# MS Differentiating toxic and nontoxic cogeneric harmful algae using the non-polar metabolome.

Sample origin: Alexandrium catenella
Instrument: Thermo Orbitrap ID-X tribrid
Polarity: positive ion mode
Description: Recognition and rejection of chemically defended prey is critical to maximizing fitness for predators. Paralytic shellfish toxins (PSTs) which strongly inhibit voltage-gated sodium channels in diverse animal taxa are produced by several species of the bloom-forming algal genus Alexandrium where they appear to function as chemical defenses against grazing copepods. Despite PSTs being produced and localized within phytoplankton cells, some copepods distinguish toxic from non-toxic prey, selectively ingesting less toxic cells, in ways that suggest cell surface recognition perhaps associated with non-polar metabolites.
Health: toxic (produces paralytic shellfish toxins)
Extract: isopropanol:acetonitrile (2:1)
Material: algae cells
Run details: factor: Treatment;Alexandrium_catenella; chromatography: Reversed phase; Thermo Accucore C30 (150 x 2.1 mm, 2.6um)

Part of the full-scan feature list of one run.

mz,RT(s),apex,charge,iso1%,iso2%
932.771,445,7.7e5,-,-,-
912.766,445,7.3e5,-,-,-
1793.369,445,7.2e5,1,58,-
931.750,445,6.8e5,-,-,-
1763.411,446,3.0e6,1,112,71
938.781,446,1.6e6,-,-,-
1405.111,446,1.1e6,1,65,-
981.765,446,8.3e5,-,-,-
1216.387,446,8.0e5,1,97,83
712.645,446,7.0e5,1,46,-
1843.387,446,6.6e5,1,113,-
1468.061,446,4.3e5,-,-,-
595.472,446,1.1e6,-,-,-
1787.412,447,4.0e6,1,125,94
996.802,447,3.3e6,1,74,-
1307.016,447,1.7e6,1,91,56
1761.396,447,1.6e6,1,101,-
1785.396,447,1.2e6,-,-,-
982.769,447,1.1e6,-,-,-
921.693,447,1.1e6,-,-,-
964.797,447,8.0e5,-,-,-
1890.464,447,7.5e5,-,-,-
1711.382,447,7.1e5,-,-,-
948.997,447,7.1e5,-,-,-
932.589,447,6.3e5,-,-,-
1379.381,447,5.0e5,-,-,-
173.448,447,1.9e6,-,-,-
1037.836,447,1.0e6,-,-,-
982.786,447,1.0e6,1,72,-
1034.838,447,8.5e5,-,-,-
1842.383,447,6.3e5,-,-,-
1850.509,447,5.0e5,-,-,-
950.014,447,4.1e5,-,-,-
928.739,448,3.6e6,1,69,-
947.700,448,2.6e6,-,-,-
892.797,448,2.2e6,1,67,-
826.692,448,2.0e6,1,59,-
852.708,448,1.8e6,1,70,-
1737.397,448,1.6e6,1,118,78
1393.121,448,1.3e6,1,85,76
961.668,448,6.9e5,-,-,-
1816.368,448,6.6e5,-,-,-
957.795,448,6.1e5,-,-,-
1544.093,449,4.0e6,1,105,46
902.724,449,3.0e6,1,74,-
1786.400,449,1.4e6,-,-,-
866.781,449,1.2e6,1,41,-
894.667,449,1.1e6,-,-,-
1050.849,449,1.0e6,1,68,-
1868.399,449,8.3e5,1,101,69
1685.367,449,7.4e5,1,116,-
1845.399,449,4.2e5,-,-,-
1430.046,449,1.6e6,1,86,-
1018.786,449,1.6e6,1,66,-
1712.385,449,9.1e5,1,97,-
902.652,449,4.8e5,-,-,-
898.786,450,4.2e6,1,82,37
1068.802,450,3.1e6,1,72,44
815.547,450,2.4e6,1,63,17
1062.849,450,2.1e6,1,77,35
1076.864,450,1.2e6,1,70,45
822.755,450,8.3e5,-,-,-
950.802,450,5.3e5,-,-,-
982.807,450,4.6e5,-,-,-
1160.885,450,4.3e5,-,-,-
473.431,450,4.0e5,-,-,-
1409.939,450,3.8e5,-,-,-
738.661,450,3.4e6,1,47,-
819.648,450,2.9e6,1,67,25
842.724,450,2.7e6,-,-,-
764.677,450,2.2e6,1,62,12
1036.833,450,9.9e5,-,-,-
1431.000,450,7.4e5,1,110,44
808.739,450,7.2e5,1,69,-
1571.994,450,4.2e5,1,146,-
1035.842,450,4.2e5,-,-,-
750.559,450,4.2e5,-,-,-
1456.062,450,3.7e5,1,93,-
478.389,451,3.6e6,-,-,-
776.677,451,2.2e6,1,35,-
1407.137,451,1.5e6,1,83,44
997.726,451,1.2e6,1,51,-
734.587,451,9.4e5,-,-,-
1435.096,451,8.2e5,1,110,61
493.408,451,7.2e5,-,-,-
1578.162,451,6.2e5,-,-,-
458.420,451,5.6e5,-,-,-
717.561,451,4.6e5,-,-,-
912.766,451,4.1e5,-,-,-
834.755,451,4.0e5,-,-,-
436.342,451,3.8e5,-,-,-
1171.909,451,3.8e5,-,-,-
920.771,451,1.8e6,1,77,-
923.854,451,1.2e6,1,79,-
976.833,452,4.3e6,1,74,31
950.817,452,3.5e6,1,64,26
897.695,452,3.4e6,1,52,21
871.679,452,2.6e6,1,60,19
836.750,452,1.8e6,1,54,-
937.870,452,1.1e6,1,75,21
969.762,452,1.0e6,-,-,-
949.805,452,5.7e5,-,-,-
896.740,452,5.0e5,-,-,-
921.694,452,3.6e6,1,75,25
988.824,452,2.3e6,-,-,-
960.859,452,2.2e6,1,78,22
1444.062,452,2.2e6,1,83,49
936.766,452,2.1e6,1,56,16
392.288,452,1.4e6,-,-,-
934.844,452,1.1e6,1,64,-
1791.442,452,9.7e5,-,-,-
1841.459,452,9.2e5,1,158,82
905.743,452,6.0e5,-,-,-
930.755,452,5.5e5,1,94,-
1869.483,452,5.3e5,-,-,-
948.859,452,5.3e5,-,-,-
1797.403,452,5.3e5,-,-,-
1006.844,452,4.9e5,-,-,-
895.737,452,4.1e5,-,-,-
878.724,453,3.2e6,1,69,20
970.786,453,2.8e6,1,60,-
371.316,453,1.5e6,-,-,-
974.875,453,1.4e6,1,52,-
1818.461,453,1.1e6,1,51,-
1793.451,453,9.2e5,-,-,-
955.758,453,8.8e5,-,-,-
1867.475,453,8.0e5,-,-,-
918.813,453,5.7e5,1,71,-
1846.413,453,3.8e5,1,124,80
864.765,453,3.6e6,1,56,-
1720.367,453,7.7e5,-,-,-
1290.406,453,5.9e5,1,121,106
1044.801,453,5.7e5,1,87,-
927.765,453,4.0e5,-,-,-
795.648,454,3.7e6,1,56,16
980.770,454,1.8e6,1,83,-
846.754,454,1.2e6,1,70,-
1591.174,454,9.1e5,1,79,53
896.792,454,8.6e5,-,-,-
838.750,454,7.7e5,1,68,-
949.862,454,5.9e5,-,-,-
1746.376,454,5.3e5,-,-,-
788.653,454,4.6e5,-,-,-
818.724,455,3.1e6,1,60,19
1739.413,455,2.2e6,1,116,77
1451.403,455,1.0e6,1,104,-
1713.397,455,8.6e5,1,121,-
1563.351,455,8.5e5,1,110,-
1744.370,455,7.4e5,-,-,-
1771.388,455,7.0e5,-,-,-
1470.077,455,6.9e5,1,91,-
545.457,455,5.5e5,-,-,-
1538.185,455,4.5e5,-,-,-
819.648,455,3.1e6,1,53,-
1689.397,455,3.0e6,1,127,95
1642.322,455,1.7e6,1,92,51
1618.321,455,1.7e6,1,87,55
954.754,455,1.6e6,-,-,-
1587.350,455,1.5e6,1,99,49
1611.350,455,8.8e5,1,132,-
913.651,455,8.3e5,-,-,-
1694.352,455,8.0e5,1,80,97
1850.490,455,5.4e5,-,-,-
833.820,455,4.2e5,-,-,-
1593.309,455,3.9e5,-,-,-
1668.337,456,3.6e6,1,108,47
828.708,456,2.1e6,1,62,21
881.734,456,1.4e6,1,62,-
802.692,456,1.3e6,1,77,-
898.750,456,1.2e6,1,53,-
495.441,456,1.1e6,-,-,-
896.770,456,3.3e6,1,60,-
752.676,456,2.1e6,1,71,-
882.755,456,1.6e6,1,50,-
173.448,456,1.3e6,-,-,-
861.637,456,8.8e5,1,62,-
956.761,456,3.9e5,-,-,-
1721.372,457,7.2e5,-,-,-
1026.813,457,6.6e5,-,-,-
1520.094,457,4.7e5,-,-,-
926.782,457,4.6e5,-,-,-
1433.065,457,4.6e5,-,-,-
1765.428,457,2.8e6,1,130,96
1791.444,457,2.8e6,1,145,-
1715.412,457,2.5e6,1,127,-
1742.430,457,1.5e6,-,-,-
900.744,457,1.2e6,1,72,36
726.661,457,1.1e6,1,63,-
832.697,457,1.1e6,1,65,-
938.781,457,6.8e5,1,88,-
1772.392,457,5.7e5,-,-,-
173.449,458,1.3e6,-,-,-
736.718,458,9.8e5,1,62,-
922.782,458,8.9e5,-,-,-
894.812,458,7.9e5,-,-,-
823.823,458,7.6e5,-,-,-
1796.400,458,5.2e5,1,127,-
1024.833,458,1.2e6,-,-,-
1898.447,458,7.5e5,1,109,-
1817.460,459,3.1e6,1,135,89
1867.476,459,2.9e6,1,137,82
1843.475,459,2.8e6,1,118,82
1919.507,459,1.8e6,1,174,100
995.784,459,1.8e6,-,-,-
948.801,459,1.1e6,1,75,-
1823.419,459,9.0e5,1,85,-
1010.818,459,8.9e5,1,75,-
1925.465,459,7.0e5,-,-,-
1849.434,459,6.9e5,1,89,-
984.801,459,5.6e5,-,-,-
1822.416,459,4.2e5,-,-,-
934.787,459,3.8e5,-,-,-
897.694,460,3.8e6,1,57,19
1768.447,460,2.5e6,-,-,-
904.739,460,2.1e6,1,61,-
896.752,460,1.0e6,-,-,-
910.808,460,7.7e5,1,71,-
963.684,460,7.6e5,1,48,-
772.649,460,2.1e6,1,43,-
879.727,460,1.1e6,-,-,-
1497.097,460,9.0e5,-,-,-
1433.142,460,8.1e5,1,81,77
1364.425,460,7.3e5,1,116,-
778.692,461,1.9e6,1,48,-
392.288,461,1.1e6,-,-,-
922.698,461,4.6e5,-,-,-
1455.032,461,4.3e5,1,112,-
1746.384,461,4.3e5,-,-,-
1769.454,461,1.6e6,-,-,-
492.405,461,1.5e6,-,-,-
1525.421,461,1.2e6,1,100,-
1773.403,461,8.8e5,-,-,-
1747.388,461,7.3e5,1,55,-
1723.387,461,4.3e5,-,-,-
845.733,462,4.4e6,1,19,-
821.663,462,3.3e6,1,52,18
871.758,462,2.8e6,1,29,-
1667.412,462,1.5e6,1,116,-
1132.854,462,1.4e6,1,86,-
1698.056,462,5.8e5,-,-,-
458.420,462,4.4e5,-,-,-
872.761,462,4.3e5,-,-,-
436.342,462,3.8e5,-,-,-
1572.124,462,4.3e6,1,116,59
854.724,462,3.6e6,1,46,18
1641.397,462,1.7e6,1,104,-
1433.015,462,1.7e6,1,78,-
1615.383,462,6.4e5,1,128,56
1799.416,462,6.3e5,-,-,-
1743.443,463,1.7e6,1,132,88
1458.078,463,1.5e6,1,107,64
883.750,463,5.4e5,-,-,-
923.710,463,3.2e6,1,92,28
1793.459,463,2.8e6,1,111,71
949.726,463,1.8e6,1,81,-
1825.434,463,5.0e5,-,-,-
972.801,464,2.5e6,1,65,-
880.739,464,2.1e6,1,61,-
173.448,464,2.0e6,-,-,-
1022.817,464,3.8e6,-,-,-
1000.744,464,2.5e6,1,71,-
1845.488,464,2.3e6,1,169,98
1717.428,464,2.2e6,1,137,-
1971.537,464,1.9e6,1,160,-
824.734,464,1.2e6,1,78,-
1050.849,464,1.2e6,1,91,-
495.441,464,1.0e6,-,-,-
838.778,464,9.9e5,-,-,-
952.797,464,9.6e5,-,-,-
1901.465,464,9.3e5,-,-,-
1023.804,464,8.8e5,-,-,-
946.807,464,8.2e5,-,-,-
989.700,464,8.0e5,1,70,-
1009.797,464,6.9e5,-,-,-
959.782,464,5.5e5,-,-,-
1566.369,464,3.7e5,-,-,-
836.770,465,4.0e6,-,-,-
824.771,465,2.6e6,1,64,18
850.786,465,2.0e6,-,-,-
1692.417,465,1.9e6,-,-,-
745.632,465,1.5e6,-,-,-
623.504,465,1.4e6,-,-,-
1011.820,465,9.8e5,-,-,-
1146.849,465,9.0e5,-,-,-
1952.484,465,7.2e5,-,-,-
960.254,465,6.3e5,-,-,-
1037.835,465,5.4e5,-,-,-
1035.813,465,4.9e5,-,-,-
998.798,466,3.8e6,-,-,-
1024.833,466,3.0e6,1,81,-
1021.797,466,2.7e6,-,-,-
1876.453,466,6.1e5,-,-,-
1783.693,466,5.0e5,-,-,-
999.741,466,3.4e6,-,-,-
1081.889,466,1.1e6,-,-,-
1893.491,466,1.1e6,1,101,-
1924.462,466,8.8e5,1,152,82
986.817,467,2.4e6,1,69,-
1134.869,467,1.9e6,1,66,37
851.789,467,1.4e6,-,-,-
1000.833,467,1.3e6,-,-,-
672.596,467,9.8e5,-,-,-
1951.481,467,8.9e5,-,-,-
771.648,467,8.7e5,-,-,-
796.739,467,8.5e5,-,-,-
338.342,467,5.2e5,-,-,-
1770.462,467,2.2e6,1,78,-
837.774,467,1.9e6,-,-,-
1026.849,467,9.1e5,-,-,-
1010.817,467,6.5e5,-,-,-
750.559,467,6.3e5,-,-,-
1498.108,467,5.5e5,-,-,-
1472.093,468,1.9e6,1,93,43
1825.433,468,1.4e6,-,-,-
1591.381,468,6.4e5,-,-,-
921.694,468,5.0e5,-,-,-
1693.428,468,3.3e6,1,120,72
1719.441,468,2.8e6,1,129,77
1824.430,468,6.0e5,-,-,-
1827.445,468,4.5e5,-,-,-
464.373,468,4.1e5,-,-,-
820.739,469,3.1e6,-,-,-
1643.413,469,2.8e6,1,112,67
924.802,469,2.2e6,1,50,-
1617.397,469,1.5e6,1,134,-
848.770,469,1.1e6,1,57,-
1725.403,469,8.6e5,-,-,-
1438.443,469,6.5e5,1,132,-
830.723,469,4.7e5,-,-,-
1800.428,469,4.4e5,-,-,-
847.679,469,4.1e6,1,63,24
804.708,469,3.8e6,1,51,-
1090.880,469,2.5e6,1,80,47
1046.817,469,1.5e6,1,59,-
1600.440,469,1.5e6,1,85,63
1699.387,469,8.8e5,-,-,-
1648.368,469,8.7e5,1,103,-
1567.382,469,8.0e5,1,116,71
1622.354,469,7.6e5,1,100,47
874.782,469,7.3e5,-,-,-
863.653,469,5.3e5,-,-,-
884.770,469,4.1e5,-,-,-
797.663,470,3.8e6,1,58,15
1025.757,470,2.2e6,1,50,31
1104.895,470,2.2e6,1,75,24
1599.439,470,7.3e5,-,-,-
889.668,470,5.8e5,-,-,-
1644.507,470,4.5e5,1,110,-
478.389,471,3.8e6,1,31,-
492.405,471,1.6e6,1,41,-
1160.885,471,1.2e6,1,82,44
1573.340,471,5.0e5,-,-,-
458.421,471,5.0e5,-,-,-
929.780,471,4.6e5,-,-,-
955.796,471,3.9e5,-,-,-
946.786,471,4.3e6,1,74,28
1148.864,471,1.1e6,1,80,-
866.782,471,1.0e6,-,-,-
1447.038,471,9.2e5,1,75,-
856.739,471,7.5e5,-,-,-
536.438,471,5.7e5,-,-,-
1460.093,471,5.3e5,1,81,-
1054.880,472,2.4e6,1,60,-
975.741,472,1.8e6,1,63,-
892.797,472,1.7e6,1,47,-
1005.868,472,5.6e5,-,-,-
1674.383,472,5.2e5,1,111,92
1017.868,472,4.7e5,-,-,-
849.694,472,4.1e6,1,54,15
1040.864,472,3.3e6,1,77,23
823.679,472,1.7e6,1,55,-
1066.880,472,1.4e6,-,-,-
900.801,472,1.4e6,1,58,-
1072.833,472,9.4e5,-,-,-
1081.899,472,7.8e5,-,-,-
977.837,472,3.9e5,-,-,-
872.771,473,3.5e6,1,58,-
1726.412,473,1.2e6,1,118,83
1873.520,473,8.5e5,1,92,-
1594.402,473,3.8e5,-,-,-
821.733,473,4.4e6,-,-,-
1645.427,473,3.1e6,1,131,-
1673.449,473,2.2e6,-,-,-
1848.510,473,2.1e6,1,53,-
1776.430,473,1.7e6,-,-,-
916.688,473,6.2e5,-,-,-
981.858,474,2.2e6,-,-,-
923.772,474,1.2e6,-,-,-
1700.399,474,1.2e6,1,112,76
1619.413,474,1.3e6,1,110,51
937.805,474,1.2e6,-,-,-
877.728,474,1.2e6,-,-,-
902.413,474,9.7e5,-,-,-
827.713,474,4.6e5,-,-,-
1777.434,475,2.8e6,1,65,-
523.472,475,2.8e6,-,-,-
935.781,475,1.7e6,1,63,-
595.472,475,1.3e6,-,-,-
936.801,475,1.2e6,-,-,-
1674.453,475,1.0e6,1,67,-
